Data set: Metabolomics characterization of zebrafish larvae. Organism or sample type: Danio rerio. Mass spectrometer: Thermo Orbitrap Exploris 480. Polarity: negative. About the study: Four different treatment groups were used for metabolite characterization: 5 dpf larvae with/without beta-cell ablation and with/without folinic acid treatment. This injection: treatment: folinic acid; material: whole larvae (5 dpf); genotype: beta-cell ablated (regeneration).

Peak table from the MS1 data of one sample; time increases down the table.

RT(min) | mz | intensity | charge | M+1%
6.14 | 223.002 | 8.4e4 | - | -
6.14 | 255.009 | 7.8e4 | - | -
6.14 | 194.906 | 6.0e4 | - | -
6.14 | 298.042 | 5.5e4 | - | -
6.15 | 79.030 | 4.0e5 | - | -
6.15 | 210.044 | 1.7e5 | - | -
6.15 | 176.039 | 1.4e5 | - | -
6.15 | 741.903 | 7.1e4 | 2 | 74
6.15 | 877.578 | 5.6e4 | - | -
6.16 | 99.009 | 2.7e5 | - | -
6.16 | 158.082 | 1.6e5 | - | -
6.16 | 359.125 | 8.8e4 | - | -
6.16 | 334.133 | 6.3e4 | - | -
6.16 | 231.124 | 5.8e4 | - | -
6.16 | 246.992 | 5.7e4 | - | -
6.17 | 296.100 | 4.7e5 | 1 | 15
6.17 | 539.250 | 1.5e5 | 1 | 37
6.17 | 237.044 | 9.5e4 | - | -
6.17 | 418.137 | 5.6e4 | - | -
6.18 | 168.060 | 6.1e5 | - | -
6.18 | 326.074 | 5.4e5 | 1 | 9
6.18 | 264.107 | 4.6e5 | - | -
6.18 | 537.234 | 2.7e5 | 1 | 36
6.18 | 281.099 | 2.6e5 | - | -
6.18 | 286.090 | 2.6e5 | - | -
6.18 | 242.187 | 1.8e5 | - | -
6.18 | 229.108 | 1.8e5 | - | -
6.18 | 212.050 | 1.6e5 | - | -
6.18 | 201.088 | 1.3e5 | - | -
6.18 | 316.121 | 9.9e4 | - | -
6.18 | 316.080 | 9.4e4 | - | -
6.18 | 209.104 | 8.4e4 | - | -
6.18 | 271.082 | 7.8e4 | - | -
6.18 | 217.108 | 7.4e4 | - | -
6.18 | 211.109 | 7.0e4 | - | -
6.18 | 202.091 | 7.0e4 | - | -
6.18 | 410.131 | 6.9e4 | - | -
6.18 | 241.999 | 6.8e4 | - | -
6.18 | 263.104 | 6.7e4 | - | -
6.18 | 296.118 | 6.5e4 | - | -
6.18 | 392.120 | 6.4e4 | - | -
6.18 | 153.037 | 6.1e4 | - | -
6.20 | 200.986 | 5.3e5 | 1 | 10
6.20 | 318.029 | 4.8e5 | 1 | 19
6.20 | 226.124 | 3.9e5 | - | -
6.20 | 205.035 | 3.8e5 | - | -
6.20 | 215.997 | 3.4e5 | - | -
6.20 | 88.040 | 3.2e5 | - | -
6.20 | 212.023 | 3.0e5 | - | -
6.20 | 446.238 | 2.5e5 | - | -
6.20 | 353.162 | 2.4e5 | 2 | 49
6.20 | 221.067 | 2.1e5 | - | -
6.20 | 146.082 | 1.9e5 | - | -
6.20 | 385.572 | 1.9e5 | - | -
6.20 | 404.138 | 1.7e5 | - | -
6.20 | 321.109 | 1.7e5 | - | -
6.20 | 457.268 | 1.7e5 | - | -
6.20 | 300.039 | 1.7e5 | - | -
6.20 | 219.101 | 1.6e5 | - | -
6.20 | 328.152 | 1.6e5 | - | -
6.20 | 328.056 | 1.5e5 | - | -
6.20 | 230.135 | 1.5e5 | - | -
6.20 | 266.104 | 1.5e5 | - | -
6.20 | 385.070 | 1.3e5 | - | -
6.20 | 364.118 | 1.1e5 | - | -
6.20 | 266.009 | 9.7e4 | - | -
6.20 | 92.048 | 9.3e4 | - | -
6.20 | 153.099 | 9.0e4 | - | -
6.20 | 339.166 | 8.6e4 | - | -
6.20 | 225.121 | 8.1e4 | - | -
6.20 | 205.072 | 7.3e4 | - | -
6.20 | 436.146 | 6.9e4 | - | -
6.20 | 216.088 | 5.7e4 | - | -
6.20 | 445.136 | 5.7e4 | - | -
6.20 | 404.120 | 5.6e4 | - | -
6.20 | 333.119 | 5.5e4 | - | -
6.21 | 341.038 | 4.4e5 | - | -
6.21 | 295.140 | 4.4e5 | - | -
6.21 | 284.125 | 3.6e5 | - | -
6.21 | 565.200 | 3.2e5 | 1 | 21
6.21 | 251.114 | 3.0e5 | - | -
6.21 | 207.087 | 2.6e5 | - | -
6.21 | 627.374 | 1.7e5 | 1 | 48
6.21 | 276.091 | 1.4e5 | - | -
6.21 | 362.084 | 1.1e5 | - | -
6.21 | 414.138 | 1.1e5 | - | -
6.21 | 236.034 | 1.1e5 | - | -
6.21 | 150.995 | 9.8e4 | - | -
6.21 | 185.082 | 7.6e4 | - | -
6.21 | 372.106 | 7.5e4 | - | -
6.21 | 217.072 | 7.0e4 | - | -
6.21 | 232.065 | 6.3e4 | - | -
6.21 | 483.221 | 6.0e4 | - | -
6.21 | 302.996 | 5.9e4 | - | -
6.21 | 149.046 | 5.8e4 | - | -
6.22 | 403.162 | 6.4e5 | 1 | 22
6.22 | 152.996 | 4.2e5 | - | -
6.22 | 85.029 | 3.7e5 | - | -
6.22 | 278.070 | 3.5e5 | - | -
6.22 | 693.186 | 3.4e5 | 1 | 31
6.22 | 287.125 | 3.3e5 | - | -
6.22 | 154.044 | 3.3e5 | - | -
6.22 | 167.079 | 2.8e5 | - | -
6.22 | 198.034 | 2.8e5 | - | -
6.22 | 174.077 | 2.4e5 | - | -
6.22 | 244.100 | 2.3e5 | 1 | 21
6.22 | 209.012 | 2.2e5 | - | -
6.22 | 202.074 | 2.2e5 | - | -
6.22 | 282.085 | 2.1e5 | - | -
6.22 | 316.043 | 2.1e5 | - | -
6.22 | 156.006 | 2.0e5 | - | -
6.22 | 231.099 | 1.9e5 | - | -
6.22 | 237.055 | 1.6e5 | - | -
6.22 | 314.056 | 1.5e5 | - | -
6.22 | 196.029 | 1.2e5 | - | -
6.22 | 288.099 | 1.2e5 | - | -
6.22 | 215.056 | 1.1e5 | - | -
6.22 | 266.070 | 1.0e5 | - | -
6.22 | 305.018 | 9.4e4 | - | -
6.22 | 339.022 | 8.8e4 | - | -
6.22 | 319.102 | 7.5e4 | - | -
6.22 | 194.997 | 7.4e4 | - | -
6.22 | 363.177 | 6.9e4 | - | -
6.22 | 322.060 | 6.7e4 | - | -
6.22 | 180.067 | 6.0e4 | - | -
6.22 | 98.025 | 5.9e4 | - | -
6.23 | 145.014 | 5.1e5 | - | -
6.23 | 154.966 | 5.0e5 | - | -
6.23 | 168.981 | 4.7e5 | - | -
6.23 | 328.045 | 3.5e5 | - | -
6.23 | 116.035 | 3.3e5 | - | -
6.23 | 147.030 | 3.3e5 | - | -
6.23 | 137.036 | 3.3e5 | - | -
6.23 | 529.129 | 3.1e5 | - | -
6.23 | 75.009 | 3.0e5 | - | -
6.23 | 104.025 | 2.8e5 | - | -
6.23 | 163.061 | 2.8e5 | - | -
6.23 | 169.081 | 2.6e5 | - | -
6.23 | 342.060 | 2.5e5 | - | -
6.23 | 446.015 | 2.3e5 | - | -
6.23 | 216.999 | 2.1e5 | - | -
6.23 | 214.029 | 2.0e5 | - | -
6.23 | 187.073 | 2.0e5 | - | -
6.23 | 290.034 | 1.9e5 | - | -
6.23 | 538.117 | 1.7e5 | - | -
6.23 | 159.030 | 1.6e5 | - | -
6.23 | 176.056 | 1.5e5 | - | -
6.23 | 702.258 | 1.3e5 | - | -
6.23 | 370.120 | 1.2e5 | - | -
6.23 | 144.067 | 1.1e5 | - | -
6.23 | 551.111 | 9.6e4 | - | -
6.23 | 96.960 | 9.2e4 | - | -
6.23 | 481.247 | 8.6e4 | 2 | 74
6.23 | 320.099 | 7.6e4 | - | -
6.23 | 170.991 | 6.5e4 | - | -
6.23 | 215.002 | 6.3e4 | - | -
6.23 | 91.030 | 6.2e4 | - | -
6.23 | 487.217 | 5.9e4 | - | -
6.24 | 538.201 | 4.7e5 | 1 | 18
6.24 | 215.104 | 4.7e5 | - | -
6.24 | 305.045 | 4.5e5 | 1 | 12
6.24 | 111.009 | 4.2e5 | - | -
6.24 | 387.053 | 3.3e5 | - | -
6.24 | 102.020 | 3.2e5 | - | -
6.24 | 179.056 | 3.0e5 | - | -
6.24 | 96.020 | 3.0e5 | - | -
6.24 | 165.005 | 2.9e5 | - | -
6.24 | 365.071 | 2.8e5 | - | -
6.24 | 211.001 | 2.8e5 | - | -
6.24 | 171.030 | 2.7e5 | - | -
6.24 | 216.018 | 2.2e5 | - | -
6.24 | 391.139 | 2.1e5 | - | -
6.24 | 77.016 | 2.0e5 | - | -
6.24 | 455.131 | 1.7e5 | - | -
6.24 | 293.081 | 1.4e5 | - | -
6.24 | 130.051 | 1.3e5 | - | -
6.24 | 163.025 | 1.3e5 | - | -
6.24 | 316.069 | 1.3e5 | - | -
6.24 | 267.073 | 1.2e5 | - | -
6.24 | 134.036 | 1.2e5 | - | -
6.24 | 171.041 | 1.2e5 | - | -
6.24 | 588.143 | 1.2e5 | - | -
6.24 | 144.006 | 1.1e5 | - | -
6.24 | 250.019 | 1.1e5 | - | -
6.24 | 142.051 | 9.5e4 | - | -
6.24 | 446.097 | 9.5e4 | - | -
6.24 | 159.041 | 9.1e4 | - | -
6.24 | 74.025 | 8.9e4 | - | -
6.24 | 144.030 | 8.7e4 | - | -
6.24 | 203.964 | 7.8e4 | - | -
6.24 | 198.992 | 7.6e4 | - | -
6.24 | 223.082 | 7.6e4 | - | -
6.24 | 149.068 | 7.2e4 | - | -
6.24 | 175.061 | 7.0e4 | - | -
6.24 | 482.254 | 6.6e4 | 2 | 87
6.24 | 441.272 | 6.4e4 | - | -
6.24 | 259.083 | 6.4e4 | - | -
6.24 | 393.136 | 6.4e4 | - | -
6.24 | 162.023 | 6.3e4 | - | -
6.24 | 140.023 | 6.3e4 | - | -
